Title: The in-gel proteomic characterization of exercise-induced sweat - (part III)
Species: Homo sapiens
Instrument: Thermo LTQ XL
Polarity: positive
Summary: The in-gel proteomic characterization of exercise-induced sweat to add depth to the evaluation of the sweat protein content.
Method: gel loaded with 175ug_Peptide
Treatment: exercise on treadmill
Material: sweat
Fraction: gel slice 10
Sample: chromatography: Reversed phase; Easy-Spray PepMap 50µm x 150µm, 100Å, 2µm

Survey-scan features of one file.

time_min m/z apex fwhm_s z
7.94 430.914 2.5e4 62 -
10.39 553.855 1.1e4 213 -
11.65 440.870 1.7e4 213 -
11.65 535.850 1.3e4 196 -
11.96 424.897 8.4e4 119 -
11.96 572.865 2.0e4 177 -
12.11 566.889 2.0e4 104 -
12.11 431.917 1.2e4 82 -
12.11 639.832 1.1e4 148 -
12.11 439.867 1.0e4 241 -
12.11 373.900 1.0e4 110 -
12.25 832.822 7.1e4 119 1
12.25 576.844 3.5e4 206 1
12.25 428.918 2.1e4 104 -
12.25 734.844 1.3e4 103 -
12.25 706.802 1.2e4 177 -
12.25 598.868 1.0e4 106 -
12.40 560.871 1.4e5 128 -
12.40 696.847 8.9e4 142 1
12.40 848.795 1.9e4 124 -
12.40 781.824 1.9e4 101 -
12.40 712.819 1.8e4 152 -
12.40 978.753 1.6e4 142 -
12.40 911.783 1.3e4 97 -
12.40 814.816 1.2e4 92 -
12.40 838.839 1.2e4 82 -
12.40 392.909 1.2e4 92 -
12.55 826.804 5.2e4 131 1
12.55 1098.755 3.5e4 103 1
12.55 962.780 3.4e4 127 1
12.55 544.894 2.8e4 110 -
12.55 645.849 2.5e4 128 -
12.55 708.840 2.3e4 112 -
12.55 554.855 2.0e4 110 -
12.55 754.805 1.9e4 139 -
12.55 412.909 1.6e4 101 -
12.55 1047.758 1.2e4 50 -
12.55 984.769 1.1e4 110 -
12.55 590.852 1.0e4 123 -
12.67 430.914 1.8e5 166 -
